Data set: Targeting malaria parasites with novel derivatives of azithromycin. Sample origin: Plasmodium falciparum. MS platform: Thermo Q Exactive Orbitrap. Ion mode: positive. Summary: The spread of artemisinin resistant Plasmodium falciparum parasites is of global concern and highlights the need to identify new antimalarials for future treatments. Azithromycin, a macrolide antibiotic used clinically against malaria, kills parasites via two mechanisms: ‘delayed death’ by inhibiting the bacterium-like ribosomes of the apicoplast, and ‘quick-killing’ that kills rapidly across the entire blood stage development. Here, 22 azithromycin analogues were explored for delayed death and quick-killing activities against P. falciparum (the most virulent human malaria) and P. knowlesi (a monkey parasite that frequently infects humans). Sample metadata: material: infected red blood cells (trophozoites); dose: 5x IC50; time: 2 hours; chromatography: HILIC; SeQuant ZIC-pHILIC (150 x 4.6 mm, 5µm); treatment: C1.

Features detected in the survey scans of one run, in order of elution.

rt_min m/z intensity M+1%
12.01 728.324 3.0e4 -
12.01 231.134 2.4e4 -
12.03 340.330 6.2e4 -
12.03 453.451 4.0e4 -
12.03 208.939 2.6e4 -
12.03 187.144 2.4e4 -
12.05 1030.778 1.1e5 -
12.05 1158.722 4.9e4 -
12.05 738.623 3.9e4 -
12.05 217.155 2.5e4 -
12.06 248.124 1.1e5 -
12.06 212.061 1.0e5 -
12.06 340.191 6.5e4 -
12.06 227.219 3.9e4 -
12.06 340.315 3.4e4 -
12.06 464.836 3.2e4 -
12.08 284.135 7.0e4 -
12.08 348.773 5.1e4 -
12.08 140.068 5.1e4 -
12.08 539.848 4.9e4 -
12.08 302.565 4.3e4 -
12.09 278.124 9.0e4 -
12.09 698.789 3.7e4 -
12.11 146.081 4.0e4 -
12.11 212.016 3.1e4 -
12.11 344.134 3.0e4 -
12.11 142.086 3.0e4 -
12.11 203.139 3.0e4 -
12.11 156.077 2.3e4 -
12.13 207.098 6.9e4 -
12.13 119.090 5.9e4 -
12.13 247.129 5.3e4 -
12.13 217.180 3.2e4 -
12.14 444.875 3.5e4 -
12.14 633.347 3.5e4 -
12.14 969.782 2.9e4 -
12.16 664.347 3.6e4 -
12.16 167.053 3.2e4 -
12.16 215.175 3.0e4 -
12.17 195.122 7.5e4 -
12.17 172.133 6.3e4 -
12.17 497.856 3.6e4 -
12.19 241.154 6.0e4 -
12.19 260.197 5.8e4 -
12.19 1200.061 3.6e4 -
12.19 215.129 3.1e4 -
12.19 221.117 2.8e4 -
12.21 778.830 1.4e5 -
12.21 1114.755 5.0e4 -
12.21 916.295 3.5e4 -
12.22 413.791 6.0e4 -
12.22 592.802 5.4e4 -
12.22 940.776 4.0e4 -
12.22 131.118 3.7e4 -
12.24 601.847 1.1e5 -
12.24 212.033 6.0e4 -
12.24 539.847 4.6e4 -
12.24 422.891 4.5e4 -
12.24 1178.728 4.2e4 -
12.25 245.186 1.4e5 -
12.25 508.847 8.3e4 -
12.25 759.320 5.8e4 -
12.25 375.763 5.2e4 -
12.25 1147.737 4.9e4 -
12.25 934.771 3.3e4 -
12.25 227.156 2.3e4 -
12.27 189.123 1.4e5 -
12.27 297.119 4.9e4 -
12.27 128.949 2.9e4 -
12.27 156.102 2.5e4 -
12.27 231.134 2.4e4 -
12.29 658.774 9.5e4 -
12.29 843.301 6.9e4 61
12.29 1105.736 5.7e4 -
12.29 1189.720 4.8e4 -
12.29 636.793 4.1e4 -
12.30 927.783 3.9e4 -
12.30 527.887 3.6e4 -
12.30 1102.733 3.2e4 -
12.30 128.958 2.3e4 -
12.32 946.794 8.7e4 -
12.32 622.354 7.2e4 -
12.32 128.949 2.6e4 -
12.34 243.109 1.1e5 -
12.34 340.225 7.9e4 -
12.34 218.113 7.5e4 -
12.34 1063.749 5.0e4 -
12.34 1125.748 4.6e4 -
12.34 138.053 3.5e4 -
12.34 118.050 3.4e4 -
12.35 906.774 8.0e4 -
12.35 614.810 4.6e4 -
12.35 717.331 4.5e4 -
12.35 969.274 3.8e4 -
12.35 362.742 3.8e4 -
12.35 332.075 3.4e4 -
12.35 302.899 3.1e4 -
12.35 679.573 2.9e4 -
12.35 392.286 2.9e4 -
12.37 696.818 4.7e4 -
12.37 665.818 2.8e4 -
12.37 453.258 2.6e4 -
12.37 227.145 2.4e4 -
12.37 327.158 2.4e4 -
12.37 132.077 2.3e4 -
12.38 212.057 1.2e5 -
12.38 340.182 8.6e4 -
12.38 948.770 5.5e4 -
12.38 453.225 5.0e4 -
12.38 116.055 5.0e4 -
12.38 453.447 3.8e4 -
12.38 116.085 3.7e4 -
12.38 172.116 3.5e4 -
12.38 145.097 3.4e4 -
12.38 229.155 3.4e4 -
12.40 654.829 1.3e5 -
12.40 212.062 9.3e4 -
12.40 340.339 6.8e4 54
12.40 227.218 5.1e4 -
12.40 435.855 4.4e4 -
12.40 227.139 4.4e4 -
12.40 453.465 4.4e4 -
12.40 969.780 3.7e4 -
12.40 850.784 3.4e4 -
12.40 602.348 2.9e4 -
12.40 760.792 2.9e4 -
12.42 643.839 1.0e5 -
12.42 517.865 6.0e4 -
12.42 990.756 5.7e4 -
12.42 227.134 5.4e4 -
12.42 212.138 4.6e4 -
12.42 227.211 3.9e4 -
12.42 499.828 3.3e4 -
12.42 227.156 3.3e4 -
12.42 340.346 3.2e4 -
12.42 231.124 2.9e4 -
12.43 212.134 1.1e5 -
12.43 393.864 6.1e4 -
12.43 958.285 4.2e4 -
12.43 433.884 4.1e4 -
12.45 495.883 7.2e4 -
12.45 475.873 5.3e4 -
12.45 528.857 4.8e4 -
12.45 706.338 4.2e4 -
12.45 1200.715 2.6e4 -
12.45 252.144 2.3e4 -
12.46 486.837 6.3e4 -
12.46 675.339 5.6e4 -
12.46 1074.738 5.0e4 -
12.46 530.830 4.0e4 -
12.46 759.822 3.3e4 -
12.48 862.811 9.7e4 -
12.48 717.831 4.2e4 -
12.48 843.804 3.6e4 -
12.48 592.836 3.0e4 -
12.50 452.359 4.8e4 -
12.50 622.859 3.4e4 -
12.50 313.142 3.1e4 -
12.51 262.128 9.0e4 -
12.51 506.874 8.2e4 -
12.51 212.176 4.2e4 -
12.51 698.544 3.8e4 -
12.51 187.144 3.5e4 -
12.53 579.865 1.5e5 -
12.53 832.310 5.4e4 -
12.53 664.348 5.1e4 -
12.53 251.164 4.7e4 -
12.53 113.107 2.9e4 -
12.53 392.287 2.9e4 -
12.53 398.884 2.8e4 -
12.53 340.427 2.6e4 -
12.55 453.409 5.8e4 -
12.55 294.207 3.9e4 -
12.55 1209.734 3.4e4 -
12.56 357.283 5.1e4 -
12.56 212.123 5.0e4 -
12.56 340.718 3.7e4 -
12.56 286.141 3.2e4 -
12.56 304.248 3.1e4 -
12.58 375.764 5.8e4 -
12.59 874.304 5.3e4 -
12.59 633.850 4.6e4 -
12.59 327.008 4.1e4 -
12.59 405.199 3.9e4 -
12.59 969.275 3.6e4 -
12.59 113.335 3.5e4 -
12.59 1262.716 3.3e4 -
12.61 104.071 1.2e5 -
12.61 440.262 3.8e4 -
12.61 212.016 3.2e4 -
12.61 549.869 3.2e4 -
12.61 220.635 3.0e4 -
12.61 268.103 2.8e4 -
12.63 160.133 9.1e4 -
12.63 100.112 9.1e4 -
12.63 199.169 4.2e4 -
12.63 227.138 4.1e4 -
12.63 106.086 3.2e4 -
12.63 760.790 2.9e4 -
12.64 453.277 5.9e4 -
12.64 250.189 4.2e4 -
12.64 340.095 3.1e4 -
12.66 185.042 4.4e4 -
12.66 213.123 4.4e4 -
12.66 128.071 3.6e4 -
12.67 132.065 3.6e4 -
12.67 580.367 2.7e4 -
12.69 146.118 1.3e5 -
12.69 300.204 7.5e4 -
12.69 212.012 3.4e4 -
12.69 412.796 2.7e4 -
12.69 614.811 2.6e4 -
12.71 162.112 1.4e5 -
12.72 537.875 1.1e5 -
12.72 234.108 1.1e5 -
12.72 696.819 3.4e4 -
12.72 1083.760 3.3e4 -
12.72 453.893 2.3e4 -
12.76 340.329 7.0e4 -
12.76 453.450 4.3e4 -
12.76 723.383 3.2e4 -
12.77 340.204 4.7e4 -
12.77 453.258 3.3e4 -
12.77 370.173 2.9e4 -
12.77 142.086 2.6e4 -
12.79 592.801 5.2e4 -
12.79 226.045 3.6e4 -
12.80 209.165 9.9e4 -
12.80 136.076 4.9e4 -
12.80 213.178 3.4e4 -
12.82 165.055 1.3e5 -
12.82 462.350 4.9e4 -
12.82 393.311 4.2e4 -
12.82 498.402 3.6e4 -
12.84 248.027 5.1e4 -
12.84 340.178 5.1e4 -
12.84 453.293 4.9e4 -
12.84 183.065 4.6e4 -
12.84 212.016 3.6e4 -
12.85 212.134 1.1e5 -
12.85 340.191 7.9e4 -
12.85 227.138 7.1e4 -
12.85 227.219 6.3e4 -
12.85 375.763 5.4e4 -
12.85 681.393 2.7e4 -
12.85 348.773 2.6e4 -
12.87 104.071 9.4e4 -
12.87 453.467 5.1e4 -
12.87 302.565 4.8e4 -
12.87 475.874 4.6e4 -
12.87 166.975 3.4e4 -
12.89 312.217 3.6e4 -
12.90 633.850 3.0e4 -
12.90 664.852 2.9e4 -
12.92 227.199 5.4e4 -
12.92 506.874 5.1e4 -
12.92 455.257 4.5e4 -
12.92 979.767 3.8e4 -
12.92 530.829 3.1e4 -
12.92 116.107 3.0e4 -
12.93 284.222 3.6e4 -
12.93 407.111 3.5e4 -
12.93 128.949 2.6e4 -
12.95 303.840 3.1e4 -
12.95 640.832 3.1e4 -
12.95 581.837 2.4e4 -
12.95 430.888 2.3e4 -
12.97 386.132 1.4e5 -
12.97 387.127 4.0e4 -
12.97 136.062 3.4e4 -
12.98 204.098 6.1e4 -
12.98 614.810 3.1e4 -
12.98 755.813 2.9e4 -
13.00 223.634 5.1e4 -
13.00 272.234 3.5e4 -
13.02 915.794 5.2e4 -
13.02 131.118 3.1e4 -
13.02 895.786 3.1e4 -
13.03 1220.723 2.8e4 -
13.05 892.775 4.5e4 -
13.05 152.057 3.1e4 -
13.05 132.077 3.0e4 -
13.06 331.755 1.4e5 31
13.06 340.315 3.8e4 -
13.06 698.543 3.5e4 -
13.06 204.087 3.2e4 -
13.08 452.360 4.7e4 -
13.08 622.353 4.7e4 -
13.08 212.123 4.4e4 -
13.08 348.773 4.4e4 -
13.08 1185.169 3.3e4 -
13.08 453.429 2.6e4 -
13.10 375.763 4.9e4 -
13.10 183.065 4.6e4 -
13.10 612.837 3.5e4 -
13.10 185.053 3.3e4 -
13.10 326.281 3.2e4 -
13.10 212.014 3.1e4 -
13.11 188.032 2.7e4 -
13.11 177.091 2.6e4 -
13.11 100.039 2.4e4 -
13.11 340.094 2.4e4 -
13.13 406.132 1.0e5 -
13.13 97.991 3.3e4 -
13.15 212.057 7.4e4 -
13.15 302.565 5.0e4 -
13.15 277.731 3.0e4 -
13.18 343.307 8.0e4 -
13.18 384.150 5.8e4 -
13.18 850.784 3.5e4 -
13.18 150.112 3.0e4 -
13.20 212.128 7.8e4 -
13.20 212.068 6.2e4 -
13.20 340.327 5.6e4 -
13.20 227.212 4.2e4 -
13.20 766.805 3.0e4 -
13.21 227.152 4.6e4 -
13.21 290.183 3.7e4 -
13.21 252.144 3.1e4 -
13.21 235.689 2.9e4 -
13.21 241.155 2.5e4 -
13.23 414.162 5.6e4 -
13.23 360.891 3.4e4 -
13.23 130.967 3.1e4 -
13.23 302.899 2.8e4 -
13.24 456.352 6.7e4 -
13.24 1037.276 3.9e4 -
13.26 217.068 9.3e4 -
13.26 422.891 4.4e4 -
13.26 724.810 4.0e4 -
13.26 212.175 3.7e4 -
13.26 717.415 3.5e4 -
13.28 247.129 5.7e4 -
13.28 340.294 4.5e4 -
13.28 142.086 2.7e4 -
13.28 187.144 2.5e4 -
13.28 189.123 2.3e4 -
13.29 146.165 8.6e4 -
13.29 413.791 7.1e4 -
13.29 296.052 3.5e4 -
13.29 217.155 3.4e4 -
13.29 277.180 3.3e4 -
13.31 302.565 4.1e4 -
13.31 430.888 3.3e4 -
13.31 272.233 3.0e4 -
13.33 329.006 4.6e4 -
13.34 203.053 1.0e5 -
13.34 212.060 8.1e4 -
13.34 193.082 5.1e4 -
13.34 453.235 4.7e4 -
13.34 227.138 4.0e4 -
13.34 308.886 3.5e4 -
13.34 374.857 3.5e4 -
13.36 130.159 3.7e4 -
13.36 215.064 2.9e4 -
13.36 252.096 2.8e4 -
13.36 173.128 2.6e4 -
13.37 268.164 6.4e4 -
13.37 217.180 3.0e4 -
13.37 130.123 2.8e4 -
13.39 424.249 3.6e4 -
13.41 268.893 8.0e4 -
13.41 340.328 6.4e4 -
13.41 340.204 5.8e4 -
13.41 227.213 4.4e4 -
13.41 290.171 4.0e4 -
13.41 221.117 3.7e4 -
13.41 290.145 3.6e4 -
13.41 235.118 3.2e4 -
13.41 168.037 3.0e4 -
13.42 202.922 5.8e4 -
13.42 162.929 4.5e4 -
13.42 232.118 4.1e4 -
13.42 717.749 3.5e4 81
13.42 231.185 3.4e4 -
13.44 250.188 3.4e4 -
13.44 838.428 3.4e4 -
13.44 172.097 3.2e4 -
13.44 457.269 3.2e4 -
13.46 370.053 9.2e4 -
13.46 150.027 7.6e4 -
13.46 441.201 4.7e4 -
13.46 617.481 4.5e4 -
13.46 575.491 3.5e4 -
13.46 560.161 3.4e4 -
13.47 227.152 4.6e4 -
13.47 414.016 4.5e4 -
13.47 628.472 4.4e4 -
13.49 104.071 1.1e5 -
13.49 257.152 9.9e4 -
13.49 239.139 7.9e4 -
13.49 290.208 7.8e4 -
13.49 533.500 3.8e4 -
13.49 498.403 3.1e4 -
13.50 392.034 5.9e4 -
13.50 502.501 4.9e4 -
13.50 180.087 2.4e4 -
13.52 559.158 1.6e5 -
13.52 235.081 1.1e5 -
13.52 250.050 9.7e4 -
